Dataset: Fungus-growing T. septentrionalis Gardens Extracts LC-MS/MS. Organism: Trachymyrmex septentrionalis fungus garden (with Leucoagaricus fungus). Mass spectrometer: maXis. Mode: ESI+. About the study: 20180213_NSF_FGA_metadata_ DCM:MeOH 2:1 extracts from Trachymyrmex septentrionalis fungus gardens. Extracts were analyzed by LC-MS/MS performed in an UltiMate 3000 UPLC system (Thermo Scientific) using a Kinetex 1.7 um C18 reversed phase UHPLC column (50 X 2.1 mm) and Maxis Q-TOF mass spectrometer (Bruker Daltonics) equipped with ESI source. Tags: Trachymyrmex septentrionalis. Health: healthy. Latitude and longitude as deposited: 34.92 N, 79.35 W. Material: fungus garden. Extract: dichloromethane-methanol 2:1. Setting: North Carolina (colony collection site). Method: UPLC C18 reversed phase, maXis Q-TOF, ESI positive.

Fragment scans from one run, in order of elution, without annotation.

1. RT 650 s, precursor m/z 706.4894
-----
1) picco 101.0680 int. 10
2) picco 117.0722 int. 9
3) picco 137.0656 int. 7
4) picco 201.9668 int. 7
5) picco 225.2215 int. 10
6) picco 250.1664 int. 7
7) picco 278.0335 int. 7
8) picco 289.1121 int. 7
9) picco 301.1747 int. 8
10) picco 341.1554 int. 7
11) picco 361.1747 int. 7
12) picco 376.2083 int. 7
13) picco 396.3240 int. 7
14) picco 438.2759 int. 9
15) picco 439.1964 int. 8
16) picco 479.3194 int. 9
17) picco 496.9794 int. 6
18) picco 507.2645 int. 7
19) picco 509.8253 int. 6
20) picco 538.2598 int. 6
21) picco 555.4279 int. 14
22) picco 624.4312 int. 7
23) picco 627.4209 int. 9
24) picco 663.4617 int. 20
25) picco 664.4501 int. 6
26) picco 702.1951 int. 8
27) picco 704.4678 int. 6
28) picco 706.4813 int. 100
-----

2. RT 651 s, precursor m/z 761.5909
-----
1) picco 109.0726 int. 4
2) picco 163.0359 int. 5
3) picco 169.0657 int. 3
4) picco 175.1308 int. 4
5) picco 195.0072 int. 3
6) picco 243.1290 int. 4
7) picco 245.1106 int. 4
8) picco 262.1676 int. 4
9) picco 282.2890 int. 3
10) picco 306.1379 int. 7
11) picco 362.1896 int. 5
12) picco 381.2543 int. 4
13) picco 408.2224 int. 4
14) picco 418.2578 int. 9
15) picco 423.2991 int. 4
16) picco 475.3449 int. 4
17) picco 527.2902 int. 3
18) picco 538.3121 int. 3
19) picco 538.3453 int. 4
20) picco 555.4290 int. 6
21) picco 592.3663 int. 4
22) picco 601.3167 int. 3
23) picco 650.4752 int. 8
24) picco 651.4677 int. 5
25) picco 651.5161 int. 3
26) picco 694.5020 int. 3
27) picco 759.4959 int. 4
28) picco 761.5924 int. 100
-----

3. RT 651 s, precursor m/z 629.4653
-----
1) picco 95.0874 int. 15
2) picco 156.9898 int. 10
3) picco 196.0839 int. 10
4) picco 201.0306 int. 18
5) picco 257.1548 int. 11
6) picco 284.1987 int. 10
7) picco 287.0391 int. 11
8) picco 293.0944 int. 10
9) picco 299.0573 int. 11
10) picco 321.2415 int. 13
11) picco 343.1955 int. 17
12) picco 349.1507 int. 19
13) picco 402.4093 int. 13
14) picco 433.2422 int. 17
15) picco 437.1389 int. 12
16) picco 466.1216 int. 13
17) picco 489.3079 int. 27
18) picco 489.7981 int. 11
19) picco 491.3216 int. 18
20) picco 499.1102 int. 12
21) picco 536.2795 int. 12
22) picco 599.2289 int. 15
23) picco 626.3770 int. 10
24) picco 626.5734 int. 12
25) picco 626.6247 int. 9
26) picco 626.9281 int. 17
27) picco 627.5027 int. 11
28) picco 629.4609 int. 100
-----

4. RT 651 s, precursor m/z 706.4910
-----
1) picco 163.0698 int. 8
2) picco 177.1168 int. 5
3) picco 181.1048 int. 5
4) picco 186.1179 int. 10
5) picco 207.1125 int. 12
6) picco 209.9979 int. 10
7) picco 210.0868 int. 6
8) picco 261.1283 int. 6
9) picco 295.1715 int. 7
10) picco 301.1574 int. 8
11) picco 325.1902 int. 7
12) picco 342.2768 int. 6
13) picco 345.1756 int. 6
14) picco 355.0638 int. 7
15) picco 360.1638 int. 6
16) picco 387.4583 int. 8
17) picco 523.2675 int. 6
18) picco 538.3308 int. 9
19) picco 556.4540 int. 6
20) picco 611.5009 int. 7
21) picco 635.5322 int. 11
22) picco 637.5626 int. 7
23) picco 657.4604 int. 6
24) picco 663.4429 int. 28
25) picco 704.5346 int. 6
26) picco 704.6006 int. 10
27) picco 704.9810 int. 8
28) picco 706.4828 int. 100
-----

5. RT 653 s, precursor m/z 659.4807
-----
1) picco 135.1153 int. 5
2) picco 287.1957 int. 4
3) picco 307.2233 int. 4
4) picco 315.2171 int. 4
5) picco 374.0415 int. 5
6) picco 476.2448 int. 4
7) picco 520.4287 int. 6
8) picco 591.4921 int. 100
9) picco 591.5945 int. 4
10) picco 592.5031 int. 58
11) picco 593.5021 int. 17
12) picco 600.5266 int. 4
13) picco 618.7120 int. 5
14) picco 656.4583 int. 4
15) picco 656.7759 int. 5
16) picco 656.9517 int. 4
-----

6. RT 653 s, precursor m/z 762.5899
-----
1) picco 101.0704 int. 15
2) picco 136.0836 int. 14
3) picco 214.1171 int. 12
4) picco 219.1694 int. 14
5) picco 281.1578 int. 10
6) picco 342.1738 int. 10
7) picco 394.2097 int. 11
8) picco 448.2329 int. 11
9) picco 468.3000 int. 14
10) picco 484.2535 int. 12
11) picco 502.2417 int. 11
12) picco 538.3435 int. 12
13) picco 551.3401 int. 11
14) picco 591.5029 int. 14
15) picco 592.4930 int. 36
16) picco 593.5014 int. 12
17) picco 651.4011 int. 14
18) picco 691.6234 int. 14
19) picco 694.4127 int. 13
20) picco 706.0775 int. 13
21) picco 717.3106 int. 14
22) picco 757.0391 int. 11
23) picco 759.5038 int. 12
24) picco 760.1721 int. 17
25) picco 760.5034 int. 11
26) picco 760.5859 int. 13
27) picco 760.6313 int. 17
28) picco 762.5901 int. 100
-----

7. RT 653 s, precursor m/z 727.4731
-----
1) picco 99.0787 int. 16
2) picco 151.0377 int. 12
3) picco 159.0176 int. 12
4) picco 212.0300 int. 13
5) picco 215.0678 int. 15
6) picco 261.1042 int. 13
7) picco 308.2665 int. 16
8) picco 319.2737 int. 12
9) picco 320.0762 int. 16
10) picco 364.2849 int. 12
11) picco 377.0132 int. 13
12) picco 455.2490 int. 19
13) picco 525.3052 int. 10
14) picco 536.2523 int. 10
15) picco 537.4782 int. 11
16) picco 591.4889 int. 100
17) picco 592.4869 int. 19
18) picco 593.4952 int. 15
19) picco 685.4365 int. 44
20) picco 685.5405 int. 13
21) picco 686.4454 int. 10
22) picco 687.4559 int. 10
23) picco 706.4753 int. 28
24) picco 711.5386 int. 12
25) picco 724.1304 int. 10
26) picco 724.9812 int. 14
27) picco 725.4669 int. 32
28) picco 725.5445 int. 12
-----

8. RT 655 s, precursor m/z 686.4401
-----
1) picco 105.0904 int. 31
2) picco 120.9637 int. 35
3) picco 154.1447 int. 26
4) picco 167.9947 int. 26
5) picco 174.9865 int. 38
6) picco 199.1463 int. 27
7) picco 201.0303 int. 66
8) picco 207.0949 int. 25
9) picco 221.0670 int. 26
10) picco 239.0956 int. 31
11) picco 241.1537 int. 24
12) picco 277.1773 int. 24
13) picco 279.0664 int. 42
14) picco 279.1666 int. 25
15) picco 295.1045 int. 25
16) picco 323.1453 int. 25
17) picco 342.0158 int. 30
18) picco 487.2479 int. 25
19) picco 506.3451 int. 22
20) picco 508.3466 int. 28
21) picco 564.5045 int. 22
22) picco 581.9034 int. 38
23) picco 615.5774 int. 33
24) picco 619.9672 int. 31
25) picco 643.4896 int. 27
26) picco 657.7799 int. 45
27) picco 683.4722 int. 36
28) picco 686.4490 int. 100
-----

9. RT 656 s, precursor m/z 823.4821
-----
1) picco 186.9975 int. 6
2) picco 195.1092 int. 5
3) picco 239.0705 int. 5
4) picco 241.0328 int. 4
5) picco 250.9999 int. 7
6) picco 309.2469 int. 9
7) picco 320.0429 int. 7
8) picco 359.2184 int. 8
9) picco 420.2556 int. 5
10) picco 471.2857 int. 5
11) picco 579.9399 int. 5
12) picco 591.4826 int. 4
13) picco 591.5098 int. 4
14) picco 654.0870 int. 5
15) picco 656.4929 int. 6
16) picco 665.4344 int. 5
17) picco 669.5330 int. 5
18) picco 685.4321 int. 7
19) picco 687.5505 int. 6
20) picco 691.5506 int. 5
21) picco 740.0397 int. 6
22) picco 755.5259 int. 4
23) picco 755.8728 int. 5
24) picco 786.5616 int. 6
25) picco 819.4881 int. 4
26) picco 819.6272 int. 7
27) picco 821.5272 int. 13
28) picco 823.4771 int. 100
-----

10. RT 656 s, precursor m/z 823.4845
-----
1) picco 121.1025 int. 6
2) picco 162.0290 int. 6
3) picco 190.2001 int. 4
4) picco 231.1138 int. 5
5) picco 234.0508 int. 4
6) picco 246.0887 int. 4
7) picco 252.9665 int. 6
8) picco 295.0682 int. 4
9) picco 304.9787 int. 4
10) picco 307.2212 int. 4
11) picco 307.2826 int. 5
12) picco 325.1278 int. 4
13) picco 332.3403 int. 5
14) picco 496.8250 int. 7
15) picco 642.4416 int. 8
16) picco 687.4073 int. 4
17) picco 688.5577 int. 4
18) picco 707.1589 int. 4
19) picco 756.6000 int. 3
20) picco 789.5557 int. 3
21) picco 789.6022 int. 4
22) picco 803.5220 int. 7
23) picco 814.1950 int. 5
24) picco 821.3740 int. 3
25) picco 821.5356 int. 4
26) picco 821.5702 int. 4
27) picco 821.9008 int. 4
28) picco 823.4812 int. 100
-----

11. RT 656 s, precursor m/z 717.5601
-----
1) picco 111.0766 int. 13
2) picco 158.9496 int. 6
3) picco 169.9857 int. 10
4) picco 195.0024 int. 11
5) picco 247.0639 int. 9
6) picco 265.1052 int. 9
7) picco 285.2327 int. 10
8) picco 296.0970 int. 8
9) picco 335.1385 int. 9
10) picco 341.2198 int. 10
11) picco 436.3119 int. 9
12) picco 464.1273 int. 6
13) picco 468.0692 int. 7
14) picco 471.4460 int. 8
15) picco 475.1895 int. 9
16) picco 494.2519 int. 8
17) picco 583.4072 int. 8
18) picco 584.4058 int. 6
19) picco 591.4918 int. 7
20) picco 592.5023 int. 6
21) picco 607.3787 int. 6
22) picco 638.8517 int. 6
23) picco 650.9902 int. 6
24) picco 653.4530 int. 6
25) picco 678.9634 int. 6
26) picco 683.5516 int. 6
27) picco 715.3994 int. 10
28) picco 717.5637 int. 100
-----

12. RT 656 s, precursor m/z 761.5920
-----
1) picco 163.0301 int. 10
2) picco 271.1141 int. 11
3) picco 351.2010 int. 13
4) picco 357.0607 int. 7
5) picco 365.2403 int. 15
6) picco 367.2907 int. 11
7) picco 370.1258 int. 7
8) picco 472.1688 int. 11
9) picco 477.2443 int. 9
10) picco 478.2603 int. 9
11) picco 491.2856 int. 7
12) picco 572.3712 int. 10
13) picco 574.3798 int. 10
14) picco 587.4111 int. 8
15) picco 587.4951 int. 11
16) picco 591.5179 int. 12
17) picco 594.3860 int. 7
18) picco 650.4552 int. 9
19) picco 671.2814 int. 12
20) picco 689.3957 int. 8
21) picco 691.4125 int. 11
22) picco 696.4092 int. 12
23) picco 701.5660 int. 8
24) picco 706.4451 int. 8
25) picco 719.5148 int. 8
26) picco 758.6527 int. 13
27) picco 759.5747 int. 16
28) picco 761.6007 int. 100
-----

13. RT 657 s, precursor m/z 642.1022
-----
1) picco 109.1004 int. 9
2) picco 115.9613 int. 8
3) picco 140.0680 int. 5
4) picco 157.1205 int. 9
5) picco 175.0147 int. 6
6) picco 175.1472 int. 5
7) picco 201.0307 int. 12
8) picco 276.0237 int. 7
9) picco 279.0706 int. 15
10) picco 279.0996 int. 7
11) picco 291.1705 int. 6
12) picco 301.1498 int. 8
13) picco 301.2049 int. 6
14) picco 308.0754 int. 6
15) picco 362.3287 int. 7
16) picco 367.2957 int. 6
17) picco 474.4384 int. 8
18) picco 503.3400 int. 7
19) picco 545.3600 int. 7
20) picco 546.4593 int. 6
21) picco 558.4343 int. 8
22) picco 576.3181 int. 6
23) picco 578.5175 int. 7
24) picco 606.4772 int. 9
25) picco 638.4450 int. 6
26) picco 639.5987 int. 7
27) picco 640.3370 int. 5
28) picco 642.1031 int. 100
-----

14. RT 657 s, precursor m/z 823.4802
-----
1) picco 139.0979 int. 4
2) picco 226.0529 int. 3
3) picco 295.1554 int. 3
4) picco 307.2507 int. 3
5) picco 308.2749 int. 4
6) picco 333.1907 int. 3
7) picco 336.1307 int. 4
8) picco 423.3703 int. 3
9) picco 441.3119 int. 3
10) picco 524.7087 int. 3
11) picco 554.0407 int. 3
12) picco 572.3094 int. 5
13) picco 583.4620 int. 3
14) picco 588.3891 int. 3
15) picco 593.0910 int. 2
16) picco 646.5090 int. 4
17) picco 653.4302 int. 3
18) picco 660.4313 int. 2
19) picco 699.4694 int. 3
20) picco 764.4005 int. 5
21) picco 792.4456 int. 3
22) picco 798.0724 int. 3
23) picco 805.5317 int. 3
24) picco 820.5214 int. 3
25) picco 821.5161 int. 4
26) picco 821.5811 int. 3
27) picco 821.6631 int. 2
28) picco 823.4913 int. 100
-----

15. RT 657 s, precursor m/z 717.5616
-----
1) picco 148.9300 int. 6
2) picco 175.1462 int. 6
3) picco 195.0020 int. 6
4) picco 201.0266 int. 5
5) picco 203.1776 int. 6
6) picco 246.1214 int. 8
7) picco 301.2030 int. 8
8) picco 308.0830 int. 5
9) picco 309.1049 int. 7
10) picco 319.2214 int. 4
11) picco 391.1895 int. 5
12) picco 420.3334 int. 6
13) picco 431.2865 int. 4
14) picco 433.3118 int. 5
15) picco 446.3130 int. 5
16) picco 458.3255 int. 8
17) picco 461.2027 int. 9
18) picco 537.3144 int. 5
19) picco 575.3239 int. 4
20) picco 583.4605 int. 16
21) picco 588.9696 int. 7
22) picco 599.5081 int. 5
23) picco 634.4482 int. 5
24) picco 635.0123 int. 5
25) picco 643.5336 int. 7
26) picco 650.5353 int. 4
27) picco 680.6278 int. 6
28) picco 717.5679 int. 100
-----

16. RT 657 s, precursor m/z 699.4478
-----
1) picco 96.0895 int. 12
2) picco 132.0817 int. 8
3) picco 175.0200 int. 10
4) picco 177.1550 int. 9
5) picco 250.0343 int. 13
6) picco 297.0639 int. 10
7) picco 331.2186 int. 8
8) picco 369.2452 int. 9
9) picco 405.2325 int. 6
10) picco 438.7793 int. 11
11) picco 441.2335 int. 9
12) picco 516.1878 int. 13
13) picco 530.3209 int. 7
14) picco 531.2267 int. 11
15) picco 539.3208 int. 8
16) picco 560.5043 int. 11
17) picco 591.3140 int. 6
18) picco 600.4877 int. 9
19) picco 627.5300 int. 11
20) picco 628.9777 int. 6
21) picco 629.4862 int. 11
22) picco 660.5444 int. 9
23) picco 669.4366 int. 6
24) picco 681.6003 int. 7
25) picco 697.0639 int. 6
26) picco 697.4482 int. 10
27) picco 697.5184 int. 6
28) picco 699.4448 int. 100
-----

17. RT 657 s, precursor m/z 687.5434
-----
1) picco 151.0288 int. 13
2) picco 167.9954 int. 12
3) picco 175.0149 int. 14
4) picco 183.1090 int. 16
5) picco 201.0320 int. 53
6) picco 237.1210 int. 14
7) picco 239.0793 int. 17
8) picco 241.1576 int. 22
9) picco 245.1243 int. 15
10) picco 279.0298 int. 14
11) picco 279.0705 int. 29
12) picco 323.1320 int. 23
13) picco 345.2666 int. 11
14) picco 389.2347 int. 16
15) picco 400.9973 int. 22
16) picco 505.3369 int. 63
17) picco 505.4133 int. 15
18) picco 507.3427 int. 14
19) picco 564.4952 int. 13
20) picco 643.4768 int. 16
21) picco 644.4880 int. 15
22) picco 657.5056 int. 18
23) picco 669.5285 int. 14
24) picco 684.4366 int. 13
25) picco 685.4314 int. 100
26) picco 685.5380 int. 61
27) picco 685.6302 int. 13
28) picco 687.5452 int. 63
-----

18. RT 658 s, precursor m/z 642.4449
-----
1) picco 179.1069 int. 17
2) picco 201.0360 int. 33
3) picco 202.0323 int. 15
4) picco 207.1053 int. 11
5) picco 238.1445 int. 15
6) picco 267.0642 int. 13
7) picco 279.0848 int. 23
8) picco 279.1754 int. 14
9) picco 301.2042 int. 12
10) picco 325.2074 int. 9
11) picco 354.2302 int. 9
12) picco 362.3435 int. 11
13) picco 398.0825 int. 11
14) picco 455.3434 int. 13
15) picco 462.1378 int. 7
16) picco 485.3521 int. 9
17) picco 502.2417 int. 13
18) picco 508.3470 int. 8
19) picco 514.1750 int. 14
20) picco 543.0098 int. 10
21) picco 580.2973 int. 13
22) picco 582.0600 int. 9
23) picco 583.4789 int. 9
24) picco 600.4327 int. 14
25) picco 602.0128 int. 7
26) picco 639.6997 int. 16
27) picco 640.4077 int. 35
28) picco 642.4405 int. 100
-----

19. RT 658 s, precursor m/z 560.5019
-----
1) picco 133.9699 int. 12
2) picco 162.1099 int. 10
3) picco 218.1021 int. 10
4) picco 225.1255 int. 16
5) picco 232.0829 int. 12
6) picco 275.2313 int. 16
7) picco 284.2714 int. 5
8) picco 304.2541 int. 13
9) picco 308.2850 int. 17
10) picco 318.0825 int. 12
11) picco 377.3693 int. 13
12) picco 423.0963 int. 6
13) picco 427.3235 int. 10
14) picco 493.3252 int. 11
15) picco 517.4153 int. 11
16) picco 517.4424 int. 10
17) picco 523.3170 int. 7
18) picco 523.4631 int. 7
19) picco 557.1245 int. 4
20) picco 557.3315 int. 7
21) picco 557.4085 int. 6
22) picco 557.4677 int. 8
23) picco 557.5042 int. 10
24) picco 558.4048 int. 16
25) picco 558.4858 int. 6
26) picco 560.4937 int. 100
-----

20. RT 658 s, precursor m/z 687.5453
-----
1) picco 158.0611 int. 13
2) picco 163.0292 int. 12
3) picco 175.0161 int. 11
4) picco 201.0270 int. 42
5) picco 277.2130 int. 10
6) picco 279.0845 int. 7
7) picco 280.0758 int. 13
8) picco 281.2741 int. 9
9) picco 323.1361 int. 12
10) picco 332.2414 int. 7
11) picco 381.3520 int. 8
12) picco 383.3084 int. 12
13) picco 402.3344 int. 8
14) picco 421.3223 int. 9
15) picco 442.9526 int. 10
16) picco 461.2500 int. 13
17) picco 505.2836 int. 10
18) picco 505.3423 int. 60
19) picco 506.3374 int. 12
20) picco 515.4180 int. 10
21) picco 596.4047 int. 7
22) picco 605.9902 int. 10
23) picco 644.4765 int. 12
24) picco 685.3697 int. 10
25) picco 685.4435 int. 65
26) picco 685.5414 int. 29
27) picco 685.6503 int. 8
28) picco 687.5465 int. 100
-----

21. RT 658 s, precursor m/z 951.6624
-----
1) picco 157.1208 int. 31
2) picco 177.0727 int. 17
3) picco 177.1044 int. 23
4) picco 183.1183 int. 18
5) picco 206.1374 int. 43
6) picco 226.9579 int. 15
7) picco 239.2353 int. 12
8) picco 242.2852 int. 24
9) picco 311.2620 int. 11
10) picco 316.9847 int. 8
11) picco 359.0330 int. 21
12) picco 360.1411 int. 14
13) picco 389.0018 int. 8
14) picco 540.0237 int. 7
15) picco 667.0981 int. 14
16) picco 769.5926 int. 13
17) picco 810.4911 int. 17
18) picco 811.4788 int. 12
19) picco 885.0814 int. 17
20) picco 886.0808 int. 21
21) picco 896.2407 int. 8
22) picco 896.9463 int. 25
23) picco 914.0428 int. 10
24) picco 947.6962 int. 9
25) picco 948.6821 int. 10
26) picco 949.2736 int. 7
27) picco 949.6134 int. 11
28) picco 951.6604 int. 100
-----

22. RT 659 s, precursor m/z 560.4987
-----
1) picco 123.1134 int. 5
2) picco 153.1637 int. 13
3) picco 193.1164 int. 12
4) picco 281.2099 int. 10
5) picco 282.2807 int. 11
6) picco 297.2903 int. 8
7) picco 321.0262 int. 9
8) picco 330.1638 int. 7
9) picco 333.1535 int. 9
10) picco 357.0960 int. 10
11) picco 430.3923 int. 8
12) picco 448.2507 int. 9
13) picco 457.2852 int. 6
14) picco 493.2047 int. 7
15) picco 495.0216 int. 16
16) picco 513.3508 int. 7
17) picco 515.3256 int. 10
18) picco 515.3770 int. 7
19) picco 516.4553 int. 8
20) picco 517.4510 int. 16
21) picco 519.2585 int. 7
22) picco 539.5034 int. 5
23) picco 560.4998 int. 100
-----

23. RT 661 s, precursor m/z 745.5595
-----
1) picco 125.0639 int. 5
2) picco 195.0027 int. 14
3) picco 290.1602 int. 4
4) picco 409.1859 int. 8
5) picco 521.3080 int. 15
6) picco 522.3132 int. 5
7) picco 551.5004 int. 4
8) picco 633.4470 int. 21
9) picco 634.4470 int. 10
10) picco 700.4575 int. 4
11) picco 701.4668 int. 5
12) picco 743.5813 int. 100
13) picco 745.5587 int. 94
-----

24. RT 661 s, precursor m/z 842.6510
-----
1) picco 107.0854 int. 4
2) picco 149.1320 int. 4
3) picco 221.0868 int. 5
4) picco 248.9936 int. 7
5) picco 283.0670 int. 3
6) picco 283.2648 int. 3
7) picco 293.1736 int. 3
8) picco 336.1354 int. 3
9) picco 477.3279 int. 6
10) picco 618.3705 int. 4
11) picco 618.4028 int. 6
12) picco 675.3594 int. 4
13) picco 697.4095 int. 5
14) picco 715.5057 int. 3
15) picco 729.6930 int. 5
16) picco 730.5159 int. 16
17) picco 731.5256 int. 7
18) picco 734.5204 int. 3
19) picco 770.3080 int. 4
20) picco 772.5550 int. 7
21) picco 773.0677 int. 4
22) picco 801.5241 int. 4
23) picco 806.0186 int. 3
24) picco 822.2126 int. 4
25) picco 822.5914 int. 4
26) picco 839.5681 int. 3
27) picco 840.6339 int. 12
28) picco 842.6433 int. 100
-----

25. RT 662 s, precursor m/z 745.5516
-----
1) picco 107.9633 int. 5
2) picco 115.9621 int. 4
3) picco 149.0214 int. 7
4) picco 158.9665 int. 8
5) picco 173.1276 int. 8
6) picco 194.9955 int. 7
7) picco 258.0609 int. 5
8) picco 264.1325 int. 8
9) picco 285.1080 int. 5
10) picco 297.1335 int. 5
11) picco 327.2217 int. 5
12) picco 330.2841 int. 6
13) picco 359.0153 int. 10
14) picco 394.9020 int. 4
15) picco 411.2508 int. 4
16) picco 433.3034 int. 5
17) picco 521.3123 int. 14
18) picco 610.4799 int. 6
19) picco 621.9065 int. 4
20) picco 633.4317 int. 24
21) picco 634.4238 int. 5
22) picco 647.6006 int. 5
23) picco 651.9521 int. 4
24) picco 687.3137 int. 6
25) picco 709.4709 int. 6
26) picco 742.5092 int. 5
27) picco 743.5848 int. 100
-----

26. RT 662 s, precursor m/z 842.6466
-----
1) picco 103.0135 int. 7
2) picco 137.0231 int. 6
3) picco 177.0844 int. 5
4) picco 178.0876 int. 5
5) picco 235.1468 int. 4
6) picco 272.9793 int. 4
7) picco 283.1216 int. 4
8) picco 286.9973 int. 6
9) picco 301.1667 int. 4
10) picco 400.3055 int. 4
11) picco 454.9237 int. 5
12) picco 455.2320 int. 4
13) picco 477.3200 int. 5
14) picco 518.4403 int. 4
15) picco 557.3032 int. 5
16) picco 565.2372 int. 5
17) picco 581.7556 int. 4
18) picco 593.4954 int. 5
19) picco 613.1218 int. 5
20) picco 728.4990 int. 5
21) picco 729.5091 int. 10
22) picco 730.5251 int. 11
23) picco 789.5198 int. 5
24) picco 801.5077 int. 5
25) picco 807.0503 int. 6
26) picco 840.2060 int. 4
27) picco 840.6403 int. 6
28) picco 842.6461 int. 100
-----

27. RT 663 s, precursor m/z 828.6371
-----
1) picco 119.0876 int. 18
2) picco 167.9894 int. 21
3) picco 181.1015 int. 19
4) picco 207.1346 int. 23
5) picco 322.1784 int. 20
6) picco 334.9907 int. 21
7) picco 341.0458 int. 16
8) picco 350.1892 int. 18
9) picco 357.1976 int. 17
10) picco 391.2771 int. 100
11) picco 392.2946 int. 20
12) picco 429.2359 int. 17
13) picco 443.2901 int. 22
14) picco 452.3343 int. 16
15) picco 514.3255 int. 18
16) picco 545.0059 int. 17
17) picco 576.4785 int. 22
18) picco 606.8998 int. 17
19) picco 629.4937 int. 17
20) picco 719.5371 int. 21
21) picco 736.4004 int. 26
22) picco 795.0196 int. 17
23) picco 803.2116 int. 17
24) picco 807.0663 int. 23
25) picco 824.5095 int. 20
26) picco 825.4830 int. 59
27) picco 826.4727 int. 16
28) picco 828.6299 int. 96
-----

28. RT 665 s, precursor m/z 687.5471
-----
1) picco 194.9992 int. 14
2) picco 201.0287 int. 36
3) picco 211.1659 int. 8
4) picco 241.1562 int. 11
5) picco 279.0733 int. 13
6) picco 280.0847 int. 8
7) picco 286.2109 int. 7
8) picco 323.1130 int. 7
9) picco 323.1366 int. 11
10) picco 361.1720 int. 10
11) picco 410.1315 int. 8
12) picco 504.2899 int. 9
13) picco 505.2615 int. 11
14) picco 505.3431 int. 31
15) picco 506.3618 int. 13
16) picco 519.4656 int. 7
17) picco 559.3298 int. 8
18) picco 562.3134 int. 8
19) picco 586.4926 int. 7
20) picco 601.9665 int. 9
21) picco 603.4918 int. 7
22) picco 634.3344 int. 8
23) picco 644.4848 int. 18
24) picco 677.4786 int. 10
25) picco 684.5638 int. 8
26) picco 685.4255 int. 29
27) picco 685.6019 int. 9
28) picco 687.5417 int. 100
-----

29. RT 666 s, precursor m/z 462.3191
-----
1) picco 163.0311 int. 13
2) picco 167.9926 int. 100
3) picco 307.2503 int. 10
4) picco 319.9548 int. 6
5) picco 422.4234 int. 13
6) picco 435.9662 int. 9
7) picco 459.4102 int. 8
8) picco 462.3256 int. 20
-----

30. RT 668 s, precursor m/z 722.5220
-----
1) picco 201.0322 int. 54
2) picco 251.0204 int. 45
3) picco 283.2700 int. 55
4) picco 327.2811 int. 49
5) picco 345.1790 int. 59
6) picco 351.1830 int. 51
7) picco 365.1066 int. 53
8) picco 414.9778 int. 42
9) picco 420.3330 int. 51
10) picco 439.1832 int. 43
11) picco 440.4150 int. 51
12) picco 443.2474 int. 46
13) picco 465.0598 int. 54
14) picco 476.3011 int. 42
15) picco 525.3131 int. 56
16) picco 551.3199 int. 82
17) picco 565.3318 int. 100
18) picco 584.4650 int. 54
19) picco 620.9079 int. 50
20) picco 626.5138 int. 51
21) picco 675.4360 int. 44
22) picco 677.4686 int. 66
23) picco 678.7075 int. 48
24) picco 679.4702 int. 57
25) picco 719.1940 int. 62
26) picco 719.2613 int. 57
27) picco 719.5618 int. 85
28) picco 720.6278 int. 62
-----
